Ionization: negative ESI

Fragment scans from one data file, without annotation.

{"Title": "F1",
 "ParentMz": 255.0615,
 "peaks": [[73.0264,10000],[117.0167,8745],[99.0057,1177],[103.0001,980],[59.0120,883],[154.9439,883],[136.9307,529]]}

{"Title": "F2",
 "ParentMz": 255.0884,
 "peaks": [[154.9443,10000],[61.9834,6212],[41.9947,4842],[59.0111,4001],[136.9344,2737],[147.0302,2316],[240.0642,2211],[190.0341,1579],[218.8908,1579],[236.8923,1579],[100.9320,1263],[176.9251,1263],[236.9009,1263],[237.2249,1263],[192.0353,948],[197.0586,948],[57.9724,631],[63.9887,631],[76.9677,631],[92.0210,631],[135.0284,631],[148.0169,631],[172.9651,631],[192.9444,631],[212.0924,631]]}

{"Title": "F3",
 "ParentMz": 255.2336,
 "peaks": [[255.2316,10000],[237.2217,195],[85.0258,135],[183.9936,101],[59.0087,67],[61.9843,67]]}

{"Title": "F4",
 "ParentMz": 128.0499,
 "peaks": [[41.9956,10000],[59.0099,5000]]}

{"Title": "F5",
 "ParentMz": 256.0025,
 "peaks": [[94.9795,10000],[61.9844,5264],[160.0391,3555],[150.0564,2961],[153.0374,2961],[87.0050,2369],[93.0329,2369],[59.0109,1777],[176.0337,1777],[228.9331,1777],[41.9955,1185],[108.0454,1185],[110.0320,1185],[122.0616,1185],[153.0444,1185],[44.9977,592],[46.9929,592],[57.9701,592],[79.9512,592],[101.0092,592],[119.9734,592],[130.0565,592],[136.0357,592],[138.0526,592],[139.0336,592],[142.0406,592],[155.9426,592],[156.1091,592]]}

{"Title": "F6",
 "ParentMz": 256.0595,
 "peaks": [[59.0143,10000],[57.9682,5068],[61.9813,5068],[155.9396,5068]]}

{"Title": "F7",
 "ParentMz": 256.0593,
 "peaks": [[59.0143,10000],[57.9682,5068],[61.9813,5068],[155.9396,5068]]}

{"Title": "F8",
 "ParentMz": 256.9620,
 "peaks": [[78.9545,10000],[160.9742,6011],[238.9476,6011],[59.0088,3989],[174.9372,3989],[178.9891,3989],[102.9674,2023],[113.9771,2023],[136.9652,2023],[138.9228,2023],[176.9247,2023],[196.9951,2023],[220.9417,2023]]}

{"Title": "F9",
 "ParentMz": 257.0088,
 "peaks": [[78.9570,10000],[176.9211,6011],[238.9607,3989],[76.9651,2023],[81.0325,2023],[96.9670,2023],[178.9760,2023],[238.9455,2023]]}

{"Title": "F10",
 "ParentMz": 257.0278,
 "peaks": [[73.0277,10000],[117.0140,8926],[99.0059,1230]]}

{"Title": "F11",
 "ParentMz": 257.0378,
 "peaks": [[117.0155,10000],[73.0277,8955],[99.0059,1300],[138.9959,1300],[139.0207,1300],[178.9838,1300],[61.9856,867],[55.0157,433],[59.0100,433],[76.9664,433],[116.9275,433],[120.9855,433],[130.9881,433],[156.9925,433],[158.9145,433],[176.9288,433]]}

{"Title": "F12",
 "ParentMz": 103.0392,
 "peaks": [[41.0005,10000],[59.0110,7480]]}

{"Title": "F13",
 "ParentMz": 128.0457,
 "peaks": [[41.9983,10000],[45.9876,5000],[58.0268,5000],[59.0110,5000],[79.9512,5000]]}

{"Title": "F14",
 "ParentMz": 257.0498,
 "peaks": [[89.0307,10000],[72.0061,2042],[132.0368,1659],[41.9965,694],[115.0114,519]]}

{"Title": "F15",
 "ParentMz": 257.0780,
 "peaks": [[125.0325,10000]]}

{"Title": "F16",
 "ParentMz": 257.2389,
 "peaks": [[255.2349,10000],[176.9232,3835],[59.0079,2544],[83.0455,2544],[81.0276,1290],[126.0513,1290],[178.9801,1290],[238.9502,1290]]}

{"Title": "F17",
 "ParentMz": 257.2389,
 "peaks": [[255.2406,10000],[238.9492,4697],[85.0271,2822],[143.8958,1874],[196.8982,1874],[59.0087,950],[61.9843,950],[71.0117,950],[79.9523,950],[83.0452,950],[96.9516,950],[129.0136,950],[136.9337,950],[214.8999,950],[214.9143,950],[239.9522,950]]}

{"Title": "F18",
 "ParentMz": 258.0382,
 "peaks": [[78.9559,10000]]}

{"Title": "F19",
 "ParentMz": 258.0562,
 "peaks": [[191.0467,10000],[88.0342,2023],[105.0149,2023]]}

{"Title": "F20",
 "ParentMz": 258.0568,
 "peaks": [[191.0467,10000],[88.0342,2023],[105.0149,2023]]}

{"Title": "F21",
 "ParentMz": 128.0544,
 "peaks": [[41.9956,10000],[59.0099,5000]]}

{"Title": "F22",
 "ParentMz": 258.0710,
 "peaks": [[239.9072,10000],[42.0029,6924],[74.0189,6924],[113.0340,6924],[131.0425,6924],[214.9128,6924],[59.0088,3076],[95.0275,3076],[104.0294,3076],[114.0131,3076],[136.9324,3076],[154.9405,3076],[157.9412,3076],[179.9816,3076],[197.9514,3076],[214.0210,3076],[239.9615,3076]]}

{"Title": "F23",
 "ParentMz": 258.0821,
 "peaks": [[61.9867,10000],[116.0717,5347],[119.0134,2559],[46.9949,1395],[59.0099,1395],[179.9872,1395],[134.0224,930],[126.9853,698],[154.9527,698],[179.9458,698],[195.0505,698],[196.0432,698],[197.9573,698],[214.9045,698],[239.9136,698],[239.9506,698]]}

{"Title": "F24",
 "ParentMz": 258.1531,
 "peaks": [[126.0369,10000],[125.0324,9614],[61.9866,1027],[168.1714,822],[58.9927,616],[59.0099,616],[214.9127,616],[240.9143,616],[79.9563,411],[239.9093,411],[239.9527,411]]}

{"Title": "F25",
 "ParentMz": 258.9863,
 "peaks": [[94.9784,10000],[76.9689,2566],[59.0100,1242],[199.1677,818]]}

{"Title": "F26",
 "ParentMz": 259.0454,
 "peaks": [[96.9657,10000],[59.0110,4434],[199.1692,4270],[78.9546,2595],[214.9148,1946],[240.9035,1946],[42.9971,1298],[85.0247,1298],[94.9769,1298],[99.0044,1298],[169.0477,1298],[240.9405,1298],[240.9579,1298],[69.0291,649],[88.9832,649],[97.0223,649],[107.0474,649],[117.0123,649],[127.0676,649],[129.0107,649],[141.0093,649],[169.0568,649],[171.0658,649],[180.9409,649],[180.9711,649],[196.9026,649],[198.8980,649]]}

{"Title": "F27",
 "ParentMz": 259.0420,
 "peaks": [[88.9843,10000],[59.0120,9902],[96.9669,9702],[78.9569,6533],[199.1709,4951],[214.9062,3564],[42.9961,2871],[141.0191,2871],[94.9781,2079],[99.0056,2079],[240.8966,2079],[85.0246,1387],[97.0304,1387],[114.9346,1387],[153.0581,1387],[214.9145,1387],[222.9333,1387],[240.9445,1387],[73.0227,693],[93.0031,693],[97.0595,693],[111.0424,693],[125.8966,693],[127.0705,693],[129.0137,693],[138.9706,693],[169.0420,693],[180.9802,693]]}

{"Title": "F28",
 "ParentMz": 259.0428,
 "peaks": [[61.9856,10000],[110.0336,4138],[153.0393,3882],[41.9956,845],[199.1673,742]]}

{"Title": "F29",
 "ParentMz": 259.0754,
 "peaks": [[199.1713,10000],[59.0089,7607],[42.9971,2534],[76.9651,2534],[76.9713,2534],[102.9974,2534],[240.9363,2534]]}

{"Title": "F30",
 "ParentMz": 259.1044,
 "peaks": [[199.1729,10000],[59.0098,7500],[132.0270,5278],[94.9767,5000],[240.9075,5000],[214.9083,4028],[88.0353,2917],[196.9004,2917],[42.9961,1945],[126.0667,1945],[198.9096,1945],[41.0112,972],[61.0128,972],[61.9832,972],[71.0070,972],[98.0197,972],[101.0698,972],[114.9978,972],[124.0302,972],[178.9213,972],[180.9765,972],[186.9995,972],[215.9049,972],[240.9510,972]]}

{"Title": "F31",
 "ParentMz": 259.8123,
 "peaks": [[126.9000,10000],[241.9456,10000],[61.9856,6665],[79.9513,6665],[134.0225,6665],[199.1653,6665],[200.1764,6665],[42.9980,3333],[45.9914,3333],[59.0089,3333],[60.0143,3333],[96.9602,3333],[111.9344,3333],[118.8972,3333],[118.9155,3333],[200.1645,3333],[215.9095,3333],[241.9085,3333]]}

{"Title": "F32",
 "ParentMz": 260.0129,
 "peaks": [[88.0394,10000],[132.0272,6855],[71.0095,3428],[155.0121,3428],[200.1664,3428],[59.0088,1714],[78.9595,1714],[114.9934,1714],[133.0302,1714],[135.9720,1714],[154.0075,1714],[158.0011,1714]]}

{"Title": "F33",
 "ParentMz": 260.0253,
 "peaks": [[233.1550,10000],[41.9991,6665],[89.0345,6665],[200.1758,6665],[61.9843,3333]]}

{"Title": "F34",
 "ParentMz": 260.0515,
 "peaks": [[59.9676,10000],[61.9845,8462],[57.9723,5469],[89.0242,4785],[65.9974,2905],[59.0099,2051],[200.1686,2051],[90.0252,1538],[102.0314,1538],[109.0381,1538],[173.0036,1538],[174.0164,1538],[241.9043,1538],[91.0236,1025],[116.0657,1025],[117.0184,1025],[128.0088,1025],[129.0220,1025],[131.0089,1025],[146.0229,1025],[161.0189,1025],[172.0398,1025],[176.0061,1025],[189.0160,1025],[42.9961,513],[58.9733,513],[63.9617,513],[78.9820,513]]}

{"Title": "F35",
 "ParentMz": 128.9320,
 "peaks": [[84.9405,10000],[43.0144,3989],[67.0144,2023],[80.9528,2023]]}

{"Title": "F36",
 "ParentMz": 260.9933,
 "peaks": [[147.0434,10000],[165.0528,4089],[103.0527,3804],[119.0485,2122],[72.9891,1439]]}

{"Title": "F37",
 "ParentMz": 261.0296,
 "peaks": [[170.9688,10000],[59.0122,5957],[89.0217,4788],[76.9665,2340],[175.0230,2128],[199.1656,2021],[125.0939,1702],[61.9846,1277],[148.9863,1277],[91.0251,958],[130.9801,958],[165.0533,958],[168.9550,958],[188.9834,958],[199.1775,958],[68.9919,638],[83.0455,638],[84.9382,638],[94.9770,638],[98.9515,638],[100.9292,638],[147.0336,638],[147.9827,638],[175.0378,638],[175.0582,638],[175.0768,638],[187.0980,638],[216.9108,638]]}

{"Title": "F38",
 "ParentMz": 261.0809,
 "peaks": [[59.0100,10000],[199.1696,10000],[42.9953,5068],[61.9846,5068],[112.0192,5068],[116.9123,5068],[125.0954,5068],[140.0134,5068],[216.9025,5068],[242.9093,5068]]}

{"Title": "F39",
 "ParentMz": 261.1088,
 "peaks": [[88.0381,10000],[130.0487,2649]]}

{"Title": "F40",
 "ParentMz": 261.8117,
 "peaks": [[126.9013,10000],[61.9854,3484],[176.0372,3484],[59.0098,2323],[135.8900,2323],[166.0509,1161],[251.1464,1161]]}

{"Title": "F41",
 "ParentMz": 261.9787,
 "peaks": [[78.9570,10000],[174.9465,2098],[176.0376,434],[181.9595,434],[181.9728,434]]}

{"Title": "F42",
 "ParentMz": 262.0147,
 "peaks": [[128.0706,10000],[176.0357,3215],[76.9663,2322],[94.9796,2322],[59.0121,1608],[61.9844,1608],[105.0133,1608],[126.9047,1608],[78.9820,714],[202.0446,714]]}

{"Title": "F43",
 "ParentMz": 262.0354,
 "peaks": [[176.0340,10000],[175.0228,925],[148.0441,776],[220.0274,577]]}

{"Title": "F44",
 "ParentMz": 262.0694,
 "peaks": [[88.0434,10000],[60.0122,5068],[89.0401,5068],[130.0487,5068],[131.0442,5068],[176.0321,5068]]}

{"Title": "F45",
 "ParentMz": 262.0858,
 "peaks": [[59.0110,10000],[61.9845,10000],[80.9100,5068],[156.9395,5068],[176.0301,5068],[183.9978,5068]]}

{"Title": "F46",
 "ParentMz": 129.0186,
 "peaks": [[85.0274,10000],[57.0309,5000]]}

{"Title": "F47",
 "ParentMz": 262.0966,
 "peaks": [[184.0018,10000],[59.0121,1765],[126.9017,1765],[176.0322,1765],[61.9856,1177],[79.9551,1177],[41.9956,588],[159.0896,588],[191.0080,588],[200.1706,588]]}

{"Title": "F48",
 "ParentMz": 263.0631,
 "peaks": [[72.0096,10000],[138.9409,10000],[41.9964,6665],[101.0360,6665],[115.0174,6665],[88.9804,3333],[115.0068,3333],[156.9463,3333]]}

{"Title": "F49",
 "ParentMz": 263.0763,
 "peaks": [[59.0110,10000]]}

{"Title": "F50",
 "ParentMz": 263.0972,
 "peaks": [[78.9546,10000],[88.9858,8184],[59.0099,3274],[61.9856,3274],[96.9671,3274],[98.9542,3274],[138.9395,3274],[156.9483,3274],[96.9588,1637],[124.0180,1637],[176.0320,1637],[177.0293,1637],[182.9564,1637],[235.0448,1637]]}

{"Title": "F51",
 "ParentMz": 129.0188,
 "peaks": [[85.0221,10000]]}
